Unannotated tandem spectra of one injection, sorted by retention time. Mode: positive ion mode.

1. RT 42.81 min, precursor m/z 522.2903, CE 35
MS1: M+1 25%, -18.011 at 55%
m/z,intensidade
274.251,2
297.208,1
324.324,1
341.167,1
369.185,1
384.974,1
412.952,1
429.231,2
430.244,7
431.197,15
455.251,1
456.175,1
467.446,2
468.994,2
478.089,2
487.029,2
504.141,42
505.180,100

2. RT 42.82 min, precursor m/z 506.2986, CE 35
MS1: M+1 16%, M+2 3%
m/z,intensidade
147.009,1
148.076,1
190.976,4
192.042,2
234.983,2
236.084,2
279.076,1
280.022,2
411.275,2
412.150,5
453.403,17
454.074,100

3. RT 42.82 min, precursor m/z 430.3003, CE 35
m/z,intensidade
126.959,2
133.047,5
144.846,2
147.038,7
177.194,3
189.101,1
190.860,3
220.928,3
230.952,9
248.918,14
265.071,2
273.084,1
297.177,3
309.003,1
341.234,3
376.366,1
377.069,3
385.118,100
385.801,1
394.962,4
412.164,2
412.843,5

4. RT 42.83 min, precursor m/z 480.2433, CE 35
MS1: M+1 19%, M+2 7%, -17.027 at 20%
m/z,intensidade
150.999,17
162.891,4
167.013,2
169.161,2
170.893,2
191.886,2
237.063,2
265.306,2
272.101,2
283.150,2
294.212,2
295.105,2
307.151,2
313.051,5
317.951,8
329.748,2
332.279,2
345.132,2
352.917,2
363.433,2
391.211,3
394.870,3
415.929,3
419.014,2
424.891,2
425.885,4
427.077,10
434.099,7
434.882,2
436.179,2
442.311,3
444.693,6
451.326,2
462.135,8
463.199,100
471.056,6

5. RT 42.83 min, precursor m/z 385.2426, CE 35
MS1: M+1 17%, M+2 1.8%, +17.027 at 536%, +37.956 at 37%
m/z,intensidade
133.062,75
133.960,39
147.109,100
148.078,65
175.064,5
177.079,44
177.986,48
191.954,17
206.232,9
221.226,18
222.001,22
223.152,11
224.232,17
234.904,3
235.811,20
253.143,15
266.160,18
279.725,21
286.987,3
297.211,16
298.139,72
300.034,2
310.145,18
315.935,4
340.284,4
341.316,9
342.264,61
345.167,3
350.047,4
353.735,3
355.410,5
359.303,6
367.326,5
368.308,14
371.258,3
372.391,4

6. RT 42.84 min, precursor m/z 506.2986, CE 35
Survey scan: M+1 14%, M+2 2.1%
m/z,intensidade
146.933,1
191.068,2
191.986,1
411.240,1
412.122,5
454.004,100

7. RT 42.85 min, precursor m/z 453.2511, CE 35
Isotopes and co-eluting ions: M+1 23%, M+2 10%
m/z,intensidade
144.892,7
147.038,100
149.130,3
159.108,3
187.205,3
188.954,4
191.064,69
193.205,4
235.025,44
269.052,3
277.100,9
279.150,16
288.917,3
291.129,12
303.367,4
305.314,7
321.164,12
323.339,4
325.184,6
327.205,4
331.309,5
335.272,3
349.208,3
365.380,10
366.987,9
381.190,3
393.373,3
399.171,4
409.032,28
410.955,20
412.262,3
413.239,4
417.312,10
421.357,3
432.046,4
435.236,81

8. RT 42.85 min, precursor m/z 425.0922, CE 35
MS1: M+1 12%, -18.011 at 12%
m/z,intensidade
137.055,21
171.040,12
176.943,21
231.999,35
243.079,19
271.282,12
272.217,55
293.260,24
321.147,22
322.030,19
327.263,13
339.076,11
340.180,25
351.953,42
365.384,15
368.185,36
379.270,100
381.462,16
382.390,21
392.727,21
397.367,28
398.330,50
398.948,15
406.409,67
407.203,91
409.134,34

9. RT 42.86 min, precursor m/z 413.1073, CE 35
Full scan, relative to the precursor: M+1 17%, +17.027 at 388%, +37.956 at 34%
m/z,intensidade
157.932,2
183.080,3
187.852,4
206.964,4
209.192,3
233.098,6
239.223,7
283.303,10
287.099,7
289.099,7
299.213,3
311.236,6
315.383,4
317.383,3
325.400,4
333.224,2
336.311,12
341.014,3
347.685,8
348.671,4
349.811,13
353.130,9
357.020,13
367.212,5
368.289,4
369.305,16
370.267,18
371.368,17
377.415,12
382.266,4
383.174,6
384.379,15
385.259,8
395.236,100
398.278,11
410.971,4

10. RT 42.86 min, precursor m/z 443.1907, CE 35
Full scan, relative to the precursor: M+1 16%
m/z,intensidade
147.034,11
148.089,5
174.846,1
205.019,100
206.166,27
207.127,17
213.196,1
219.178,4
220.084,3
221.208,5
263.047,2
271.790,1
277.141,3
278.329,8
279.219,8
295.146,10
296.303,21
297.172,34
302.766,1
318.331,1
323.184,3
327.096,3
381.156,1
385.095,1
399.210,3
407.240,1
415.319,1
424.205,10
425.278,46
426.244,1

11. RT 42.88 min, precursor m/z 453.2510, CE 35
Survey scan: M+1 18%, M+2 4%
m/z,intensidade
133.153,2
145.052,4
146.935,100
164.826,2
189.167,5
190.984,64
191.931,2
217.198,1
233.071,2
235.048,47
261.058,2
263.191,1
270.991,1
273.185,1
277.089,5
278.899,16
281.126,2
283.334,1
289.209,6
291.063,6
313.199,2
320.987,2
323.164,2
324.842,2
331.220,1
350.977,2
366.915,7
371.734,3
399.453,2
409.253,11
410.979,17
417.246,8
425.354,4
434.675,7
435.308,27
438.236,2

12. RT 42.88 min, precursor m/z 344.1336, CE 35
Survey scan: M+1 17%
m/z,intensidade
105.889,5
147.023,8
149.034,5
165.145,6
214.180,4
238.183,7
280.162,4
283.240,5
284.269,15
288.996,7
298.247,21
299.148,17
300.939,3
302.141,5
325.268,71
326.185,100

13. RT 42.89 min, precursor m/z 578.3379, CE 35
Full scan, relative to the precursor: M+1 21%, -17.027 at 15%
m/z,intensidade
191.046,1
221.112,1
235.087,2
279.094,3
308.994,2
323.101,3
352.961,1
367.131,3
411.068,1
455.091,3
473.199,2
515.176,2
517.223,2
543.122,12
561.095,100

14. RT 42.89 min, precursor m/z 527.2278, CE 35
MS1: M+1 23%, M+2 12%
m/z,intensidade
275.218,3
303.282,2
319.250,1
333.213,9
335.045,28
365.402,1
439.227,2
471.442,2
495.349,1
497.481,1
509.313,100
510.235,2
518.557,3

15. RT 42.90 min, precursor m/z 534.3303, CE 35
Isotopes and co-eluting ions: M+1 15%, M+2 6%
m/z,intensidade
189.070,1
191.023,19
235.028,11
279.067,8
321.065,1
323.185,1
367.082,2
410.947,12
453.047,100
517.255,2

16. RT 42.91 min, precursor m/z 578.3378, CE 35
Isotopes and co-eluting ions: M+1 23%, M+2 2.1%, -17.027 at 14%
m/z,intensidade
177.074,1
191.085,1
221.192,1
235.096,3
265.072,1
278.997,2
309.116,2
323.094,3
367.185,2
411.080,2
455.068,2
459.339,1
473.198,2
515.284,2
517.240,2
543.144,10
561.167,100

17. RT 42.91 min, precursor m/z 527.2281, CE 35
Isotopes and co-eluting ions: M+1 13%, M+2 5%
m/z,intensidade
274.979,1
333.185,6
335.188,13
365.176,2
403.312,2
466.139,1
485.317,1
509.240,100
510.341,5

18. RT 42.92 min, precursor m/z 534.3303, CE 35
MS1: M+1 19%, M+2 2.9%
m/z,intensidade
189.010,2
190.912,18
235.000,12
277.006,1
279.092,6
321.178,1
323.007,2
366.988,1
410.999,12
452.973,100
516.236,1
517.201,2

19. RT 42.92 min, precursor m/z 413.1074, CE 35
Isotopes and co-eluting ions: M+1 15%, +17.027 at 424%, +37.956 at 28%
m/z,intensidade
144.911,22
177.096,11
183.077,14
193.051,19
203.113,17
204.982,13
233.209,7
279.261,9
291.210,27
298.933,7
313.017,15
325.391,43
339.147,7
349.398,5
353.239,21
357.141,9
368.115,6
377.279,33
383.022,7
385.065,100
386.475,12
394.961,86
398.257,6
399.202,7

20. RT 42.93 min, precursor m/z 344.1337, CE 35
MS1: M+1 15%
m/z,intensidade
154.151,10
165.132,5
185.192,7
220.035,7
226.274,27
240.172,7
281.269,21
288.141,29
297.712,4
301.205,22
311.204,10
316.223,11
325.325,84
326.290,100
327.348,27
328.983,20

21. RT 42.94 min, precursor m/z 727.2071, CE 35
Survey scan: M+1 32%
m/z,intensidade
271.046,100
313.110,2
317.193,1
403.183,4
433.001,81
475.035,1
479.126,1
564.999,82
595.052,2
683.253,2
709.237,7

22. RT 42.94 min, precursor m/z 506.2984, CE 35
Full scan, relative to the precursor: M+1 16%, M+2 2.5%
m/z,intensidade
191.017,1
193.065,2
237.113,1
413.116,4
453.029,4
455.002,100

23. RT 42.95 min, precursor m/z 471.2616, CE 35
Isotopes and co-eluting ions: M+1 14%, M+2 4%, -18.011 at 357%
m/z,intensidade
135.055,3
147.022,3
195.085,2
205.059,3
211.095,3
233.143,3
276.873,2
285.204,5
291.229,3
295.319,6
303.144,18
309.104,6
313.170,2
321.220,7
331.359,8
337.108,4
340.412,2
345.057,2
347.197,3
351.183,3
355.099,6
371.113,2
377.230,2
378.756,2
383.023,3
409.097,7
425.328,12
427.238,66
428.456,2
435.368,5
439.291,4
443.371,4
444.136,3
453.181,100
457.293,4
462.110,12

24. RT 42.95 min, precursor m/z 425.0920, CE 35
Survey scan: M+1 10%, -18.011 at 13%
m/z,intensidade
140.945,16
145.111,14
146.997,6
168.834,9
182.054,13
202.002,13
204.999,15
225.259,11
241.020,15
279.893,14
299.060,14
329.303,25
333.336,10
351.226,6
376.398,3
380.044,8
381.123,42
389.012,18
393.303,12
396.118,33
397.283,28
398.348,6
406.204,12
407.137,100
410.233,15
410.945,17
416.311,36

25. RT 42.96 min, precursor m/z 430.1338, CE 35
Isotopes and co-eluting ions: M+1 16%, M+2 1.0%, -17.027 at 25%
m/z,intensidade
132.979,3
147.034,5
176.973,3
221.004,2
234.765,1
248.882,1
265.057,2
297.211,5
341.004,1
385.123,100
386.135,2
387.231,1
413.039,3

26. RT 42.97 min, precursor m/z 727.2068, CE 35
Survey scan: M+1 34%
m/z,intensidade
271.034,100
313.180,3
317.041,1
403.151,4
415.074,1
433.040,83
565.025,84
595.103,1
683.365,2
709.172,8

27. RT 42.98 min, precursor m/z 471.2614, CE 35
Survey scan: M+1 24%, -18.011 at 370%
m/z,intensidade
165.039,10
191.098,5
193.076,3
205.109,6
223.260,11
235.117,7
247.053,2
255.066,2
265.055,4
275.300,4
277.328,5
285.191,9
291.341,6
303.165,12
305.159,7
309.159,16
323.230,3
331.224,11
339.112,6
343.313,2
347.679,6
355.304,6
373.260,2
374.070,2
399.308,6
407.309,4
409.153,5
425.391,3
427.195,100
435.199,14
446.242,2
452.756,16
453.360,88
454.513,2
455.442,5
456.319,3

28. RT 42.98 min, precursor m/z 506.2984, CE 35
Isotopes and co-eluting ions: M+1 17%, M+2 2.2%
m/z,intensidade
147.018,2
149.036,2
193.032,2
236.110,1
237.130,2
280.898,2
412.092,1
413.072,6
453.184,8
454.421,21
455.076,100

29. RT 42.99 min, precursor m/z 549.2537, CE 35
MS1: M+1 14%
m/z,intensidade
175.028,21
191.129,6
193.000,15
211.128,79
296.261,6
297.237,7
301.134,64
309.101,6
323.360,9
339.152,7
367.124,7
369.259,12
371.118,8
372.237,8
373.005,29
401.256,11
410.795,8
415.185,8
417.178,7
418.898,6
427.094,10
429.187,11
467.214,9
468.853,7
484.957,13
485.905,11
489.124,12
491.289,8
503.216,80
505.189,18
513.297,10
519.227,12
530.728,57
531.334,100
532.112,20
540.293,7

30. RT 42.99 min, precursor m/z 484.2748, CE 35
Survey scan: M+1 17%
m/z,intensidade
169.142,4
188.858,2
212.875,2
217.070,6
275.166,5
288.057,4
297.330,2
305.289,4
317.141,5
321.178,1
325.018,2
329.111,2
332.948,25
335.231,97
353.194,32
354.140,1
375.322,3
377.310,5
384.072,3
389.234,4
391.314,12
395.805,2
400.151,3
410.825,2
412.290,3
418.784,5
425.444,3
439.306,1
441.340,2
442.144,28
449.177,2
451.764,2
456.556,16
457.409,5
467.329,100
475.121,4

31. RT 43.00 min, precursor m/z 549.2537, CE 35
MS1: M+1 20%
m/z,intensidade
175.115,20
193.061,23
210.989,66
230.978,5
271.095,4
301.083,65
321.094,5
323.221,7
339.168,11
359.005,5
369.150,9
372.947,55
387.159,13
399.180,7
410.452,4
415.206,4
417.183,12
427.314,6
429.046,10
433.273,6
447.359,5
454.677,5
463.085,7
467.321,4
485.074,12
487.360,4
491.349,4
503.218,32
504.381,11
505.140,6
513.033,11
519.256,6
530.242,23
531.189,100
531.957,17
539.587,7

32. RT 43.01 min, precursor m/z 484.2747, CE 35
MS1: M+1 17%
m/z,intensidade
243.060,2
273.241,3
275.110,16
288.730,5
299.310,4
301.196,2
305.042,9
317.139,7
333.316,4
335.249,99
353.159,43
365.244,2
368.260,2
375.167,2
380.186,2
391.330,7
395.323,2
397.140,7
409.391,2
413.823,6
424.241,6
430.439,2
434.899,3
438.105,2
440.363,2
441.727,5
442.341,13
452.934,6
455.395,3
456.362,4
457.328,7
466.255,24
467.273,100
468.654,2
474.714,7
475.404,4

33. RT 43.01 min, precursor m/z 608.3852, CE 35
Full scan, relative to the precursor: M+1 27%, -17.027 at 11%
m/z,intensidade
221.015,1
265.065,2
308.974,2
353.195,2
397.095,2
441.105,2
485.141,1
503.220,3
547.224,2
562.246,1
573.134,2
591.148,100

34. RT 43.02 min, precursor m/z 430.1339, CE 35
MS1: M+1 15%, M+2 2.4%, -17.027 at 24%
m/z,intensidade
132.993,3
146.986,8
177.049,3
195.162,2
231.268,2
231.939,2
249.160,1
311.302,1
315.123,2
322.338,1
341.109,1
377.789,1
385.149,100
386.030,4
387.208,1
396.106,7
398.259,2
403.249,2
412.938,6
415.959,1

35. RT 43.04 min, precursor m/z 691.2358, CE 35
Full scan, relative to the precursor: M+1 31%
m/z,intensidade
217.110,1
247.131,5
253.219,3
259.143,1
271.053,100
288.092,1
289.152,20
313.159,3
331.135,1
361.091,1
367.158,2
379.254,6
385.250,9
403.248,14
420.112,1
421.275,48
439.173,2
457.141,8
474.989,2
523.266,2
541.214,31
558.757,7
559.382,22
672.581,1
673.319,3

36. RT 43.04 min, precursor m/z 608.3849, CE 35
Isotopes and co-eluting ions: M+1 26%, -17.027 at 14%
m/z,intensidade
221.052,1
265.030,2
308.983,2
353.124,3
397.119,2
441.144,1
485.145,1
503.311,2
547.190,2
573.283,2
590.622,6
591.281,100

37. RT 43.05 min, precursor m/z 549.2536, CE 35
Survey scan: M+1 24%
m/z,intensidade
175.200,34
194.149,16
210.838,14
212.171,30
220.817,10
278.935,10
301.278,16
302.227,11
322.042,8
323.221,21
332.317,14
345.247,8
359.848,11
371.447,28
373.448,18
374.241,11
387.981,17
401.337,8
416.280,9
427.813,22
433.142,13
434.494,22
453.008,28
457.379,12
460.310,15
468.543,10
490.388,13
495.425,19
500.437,15
503.377,12
504.243,13
521.406,9
531.005,14
532.166,100
533.484,12
540.782,11

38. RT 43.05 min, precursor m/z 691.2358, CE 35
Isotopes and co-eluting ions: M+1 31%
m/z,intensidade
217.203,1
247.265,4
253.218,5
259.229,1
271.150,100
272.252,11
289.167,20
290.186,2
313.191,2
331.255,1
367.118,2
379.176,6
385.229,12
386.244,2
403.216,14
404.307,2
421.205,51
422.221,9
439.157,2
457.119,5
458.176,1
475.145,2
541.201,25
542.169,8
559.204,30
560.232,8
673.283,4
674.407,1

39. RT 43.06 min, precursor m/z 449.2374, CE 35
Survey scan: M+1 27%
m/z,intensidade
158.935,6
167.087,4
185.135,4
221.064,8
231.090,4
233.248,5
239.094,5
251.072,8
265.234,4
269.118,23
285.121,5
287.098,45
293.175,8
317.044,7
323.040,6
327.163,15
328.325,4
329.232,5
335.271,9
359.186,5
361.312,7
377.835,6
384.038,6
387.248,5
389.358,5
403.229,4
405.153,9
411.280,4
413.054,18
417.197,4
419.201,6
421.284,5
431.213,100
432.322,5
435.390,10
440.034,7

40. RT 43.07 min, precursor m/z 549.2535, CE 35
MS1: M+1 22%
m/z,intensidade
160.999,39
191.126,15
193.172,34
208.081,18
208.968,28
211.077,15
212.264,20
237.137,14
300.963,20
302.222,87
304.166,14
321.104,12
323.277,18
325.284,18
337.222,22
357.184,18
364.796,31
371.046,34
374.214,18
389.263,20
392.485,13
394.179,15
415.246,14
421.293,25
445.965,37
453.047,30
460.521,12
476.336,28
485.305,18
492.296,13
496.804,25
502.329,15
506.428,22
531.603,29
532.331,100
533.705,35

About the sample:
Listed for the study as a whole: Petroselinum crispum, blank sample
Acquired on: LTQ-FT (Thermo Fisher Scientific)
This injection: cultivar: Paramount; organism: Petroselinum crispum; tissue: shoot
Dataset: LC-MS analysis of parsley
Accession: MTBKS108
